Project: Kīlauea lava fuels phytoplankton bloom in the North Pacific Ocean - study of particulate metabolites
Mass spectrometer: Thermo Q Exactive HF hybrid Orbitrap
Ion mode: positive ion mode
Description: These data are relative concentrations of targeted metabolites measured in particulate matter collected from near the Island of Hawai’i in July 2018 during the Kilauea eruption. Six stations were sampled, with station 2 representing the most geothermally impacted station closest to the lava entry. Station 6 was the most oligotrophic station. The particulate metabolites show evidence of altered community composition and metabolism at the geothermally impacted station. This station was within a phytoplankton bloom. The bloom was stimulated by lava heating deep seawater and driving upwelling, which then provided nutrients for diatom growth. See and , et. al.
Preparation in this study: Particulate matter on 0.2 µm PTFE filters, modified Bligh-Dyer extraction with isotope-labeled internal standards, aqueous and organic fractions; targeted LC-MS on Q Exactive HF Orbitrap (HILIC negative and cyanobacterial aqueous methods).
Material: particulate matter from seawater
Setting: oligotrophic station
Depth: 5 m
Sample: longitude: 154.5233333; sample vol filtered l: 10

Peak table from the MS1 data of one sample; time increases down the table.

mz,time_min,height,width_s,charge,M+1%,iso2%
181.0477,6.05,9.0e4,18,-,-,-
102.1281,6.06,1.4e5,1,-,-,-
264.1168,6.06,1.2e5,3,1,19,-
259.1539,6.06,3.8e4,4,-,-,-
156.9906,6.06,2.4e5,4,-,-,-
188.5633,6.06,2.0e5,3,-,-,-
102.0423,6.06,4.5e4,9,-,-,-
207.1240,6.07,9.6e4,3,-,-,-
151.0052,6.07,4.1e4,3,-,-,-
94.5464,6.08,1.7e5,6,-,-,-
95.0496,6.09,4.1e5,2,-,-,-
388.2482,6.10,4.6e4,3,-,-,-
443.2826,6.10,4.1e4,2,-,-,-
120.0238,6.10,1.5e5,32,-,-,-
111.5221,6.10,4.9e4,4,-,-,-
111.0208,6.11,5.0e5,3,-,-,-
156.9906,6.11,2.4e5,2,-,-,-
215.1277,6.11,4.3e4,3,-,-,-
197.0200,6.11,4.1e4,7,-,-,-
214.9859,6.11,3.6e4,12,-,-,-
172.9962,6.11,3.2e4,10,-,-,-
111.0205,6.12,5.7e5,9,-,-,-
95.0496,6.13,4.0e5,2,-,-,-
111.5219,6.13,4.7e4,3,-,-,-
156.9906,6.15,2.3e5,3,-,-,-
124.0426,6.15,1.4e5,1,-,-,-
222.6308,6.16,5.6e4,11,-,-,-
111.5221,6.17,5.4e4,6,-,-,-
102.0422,6.18,4.2e4,3,-,-,-
111.0205,6.18,5.2e5,2,-,-,-
156.9906,6.19,2.4e5,3,-,-,-
99.0141,6.19,3.5e4,6,-,-,-
199.5655,6.21,3.3e4,11,-,-,-
149.0233,6.21,2.6e5,12,-,-,-
188.5634,6.21,2.1e5,9,-,-,-
236.1645,6.22,1.7e5,3,1,15,-
111.0205,6.23,5.9e5,9,-,-,-
211.1328,6.23,3.4e4,3,-,-,-
95.0443,6.23,2.4e5,90,-,-,-
449.1265,6.24,5.4e4,4,-,-,-
95.0496,6.24,4.7e5,9,-,-,-
467.2827,6.24,4.0e4,2,-,-,-
141.9834,6.25,5.2e4,4,-,-,-
222.6319,6.26,5.1e4,2,-,-,-
444.1712,6.26,6.7e4,5,-,-,-
156.9906,6.27,2.3e5,3,-,-,-
94.5460,6.27,2.0e5,17,-,-,-
426.2961,6.27,4.0e4,2,-,-,-
188.5633,6.28,2.2e5,7,-,-,-
222.6305,6.28,6.0e4,8,-,-,-
156.9905,6.29,2.6e5,1,-,-,-
99.0140,6.29,3.5e4,4,-,-,-
201.1461,6.29,6.9e4,33,-,-,-
173.9595,6.29,3.3e4,56,-,-,-
218.1570,6.30,2.6e5,62,-,-,-
126.5422,6.31,3.3e4,7,-,-,-
162.0675,6.31,4.3e4,3,-,-,-
282.1011,6.31,4.2e4,2,-,-,-
125.0454,6.31,3.4e4,20,-,-,-
156.9906,6.32,2.3e5,5,-,-,-
361.1968,6.32,8.8e4,2,-,-,-
203.1276,6.32,7.1e4,3,-,-,-
323.1277,6.32,6.1e4,2,-,-,-
102.0423,6.32,5.4e4,6,-,-,-
182.5808,6.32,5.1e4,2,-,-,-
121.1013,6.32,3.8e4,13,-,-,-
185.1172,6.32,3.8e4,4,-,-,-
111.0205,6.32,5.5e5,1,-,-,-
98.9951,6.32,8.9e4,408,-,-,-
178.0992,6.32,5.9e4,3,-,-,-
141.9834,6.32,5.0e4,4,-,-,-
360.1904,6.33,5.3e4,3,-,-,-
359.1839,6.33,4.6e4,3,-,-,-
95.0496,6.34,4.3e5,19,-,-,-
111.0205,6.34,5.2e5,2,-,-,-
343.1725,6.35,4.8e4,2,-,-,-
197.0200,6.35,4.0e4,6,-,-,-
201.1305,6.37,9.8e4,62,-,-,-
99.0140,6.37,4.0e4,4,-,-,-
198.1488,6.37,2.8e5,3,1,15,-
216.1593,6.37,1.8e5,3,1,16,-
261.2171,6.37,4.0e4,2,-,-,-
152.1433,6.37,3.6e4,2,-,-,-
296.1410,6.38,1.1e5,3,1,26,-
170.1538,6.38,4.5e4,3,-,-,-
103.0343,6.38,3.3e4,6,-,-,-
104.0089,6.38,5.0e4,131,-,-,-
156.9906,6.39,2.3e5,3,-,-,-
222.6326,6.39,4.8e4,4,-,-,-
197.0196,6.39,3.7e4,4,-,-,-
141.9833,6.40,5.2e4,4,-,-,-
102.0917,6.41,8.2e4,27,-,-,-
470.9425,6.41,4.0e4,2,-,-,-
304.2480,6.41,3.7e4,19,-,-,-
124.0412,6.42,1.8e5,16,-,-,-
181.0477,6.42,1.0e5,49,-,-,-
183.9884,6.43,7.1e4,14,-,-,-
111.5221,6.43,4.8e4,5,-,-,-
102.0260,6.44,5.9e4,8,-,-,-
197.0200,6.44,3.7e4,7,-,-,-
209.0765,6.45,5.9e4,4,-,-,-
153.0109,6.45,5.4e4,278,-,-,-
623.0070,6.46,8.0e4,2,-,-,-
625.0041,6.46,7.8e4,2,-,-,-
111.0205,6.47,5.7e5,2,-,-,-
103.0343,6.48,3.3e4,7,-,-,-
260.1492,6.49,3.3e4,38,-,-,-
176.5536,6.50,3.9e4,30,-,-,-
171.1378,6.50,4.5e4,4,-,-,-
111.0205,6.51,4.9e5,2,-,-,-
153.1273,6.51,5.9e4,3,-,-,-
99.0140,6.51,3.4e4,6,-,-,-
156.9905,6.51,2.3e5,3,-,-,-
440.3118,6.51,1.8e5,3,1,31,-
141.9834,6.51,4.9e4,7,-,-,-
214.9860,6.51,3.4e4,13,-,-,-
188.5633,6.52,2.1e5,5,-,-,-
222.6316,6.52,5.5e4,1,-,-,-
124.0449,6.52,5.1e4,2,-,-,-
149.0233,6.53,2.2e5,13,-,-,-
111.5222,6.53,5.7e4,7,-,-,-
102.0259,6.53,5.5e4,22,-,-,-
202.1800,6.54,4.7e4,2,-,-,-
141.9834,6.55,5.7e4,4,-,-,-
151.0974,6.56,2.0e5,1,-,-,-
124.0870,6.56,1.9e5,1,-,-,-
113.1076,6.56,1.1e5,1,-,-,-
165.1135,6.56,8.1e4,1,-,-,-
96.0812,6.56,5.4e4,3,-,-,-
219.1603,6.56,4.5e4,44,-,-,-
166.0975,6.56,4.4e4,5,-,-,-
95.0608,6.56,3.9e4,9,-,-,-
188.5633,6.56,2.0e5,3,-,-,-
202.1433,6.57,5.2e4,56,-,-,-
111.0205,6.57,5.8e5,4,-,-,-
387.1989,6.57,8.4e4,2,-,-,-
382.2434,6.57,6.8e4,2,-,-,-
197.0199,6.57,4.3e4,3,-,-,-
102.0423,6.58,5.1e4,7,-,-,-
183.9884,6.59,6.1e4,13,-,-,-
304.6902,6.60,3.8e4,10,-,-,-
156.9906,6.60,2.4e5,4,-,-,-
120.0238,6.61,1.1e5,16,-,-,-
141.9834,6.61,4.4e4,2,-,-,-
240.1389,6.61,5.6e4,55,-,-,-
124.0412,6.62,2.1e5,3,-,-,-
243.1591,6.62,3.7e4,2,-,-,-
222.6316,6.63,5.9e4,11,-,-,-
265.1231,6.63,4.2e4,3,-,-,-
188.5633,6.65,2.2e5,6,-,-,-
149.0233,6.65,2.1e5,8,-,-,-
102.0917,6.65,7.3e4,16,-,-,-
209.2011,6.65,5.1e4,26,-,-,-
152.9948,6.66,2.9e5,482,1,6,-
197.0200,6.66,4.1e4,6,-,-,-
141.9835,6.66,5.1e4,3,-,-,-
125.0380,6.67,2.7e5,119,-,-,-
131.5336,6.67,2.4e5,100,-,-,-
128.0193,6.67,3.4e4,16,-,-,-
280.1576,6.68,1.4e5,3,-,-,-
181.0715,6.68,3.6e4,6,-,-,-
343.2114,6.69,1.8e5,3,1,17,-
90.5074,6.69,4.0e4,33,-,-,-
180.5744,6.69,3.4e4,11,-,-,-
124.0426,6.69,2.0e5,1,-,-,-
340.2595,6.69,4.2e4,2,-,-,-
200.1644,6.69,3.3e4,9,-,-,-
95.0496,6.70,3.6e5,32,-,-,-
141.9834,6.71,4.5e4,3,-,-,-
111.5220,6.71,4.5e4,4,-,-,-
197.0198,6.71,3.4e4,4,-,-,-
205.0859,6.71,8.0e4,3,-,-,-
156.9906,6.72,2.4e5,7,-,-,-
124.0412,6.73,2.2e5,8,1,16,-
111.0205,6.73,5.5e5,2,-,-,-
141.9834,6.73,5.1e4,3,-,-,-
426.2404,6.74,6.3e4,3,-,-,-
115.5573,6.74,3.7e4,9,-,-,-
288.2168,6.75,1.4e5,3,-,-,-
173.9592,6.75,3.2e4,22,-,-,-
426.2696,6.75,1.6e5,2,1,17,-
431.2250,6.76,5.6e4,3,-,-,-
111.5221,6.76,5.3e4,8,-,-,-
222.6320,6.77,5.4e4,2,-,-,-
151.0051,6.77,3.6e4,21,-,-,-
156.9906,6.78,2.2e5,2,-,-,-
141.9834,6.78,4.3e4,3,-,-,-
274.0895,6.78,4.1e4,7,-,-,-
149.0233,6.78,2.0e5,4,-,-,-
222.6333,6.78,4.3e4,3,-,-,-
388.2844,6.78,4.0e4,2,-,-,-
166.9908,6.79,5.9e4,184,-,-,-
197.0200,6.79,3.5e4,3,-,-,-
124.0413,6.79,2.4e5,3,-,-,-
102.0916,6.80,7.2e4,2,-,-,-
231.1430,6.80,5.5e4,3,-,-,-
214.9859,6.81,3.3e4,4,-,-,-
188.5634,6.82,2.2e5,3,-,-,-
243.1591,6.82,8.2e4,3,-,-,-
265.1409,6.82,6.3e4,3,-,-,-
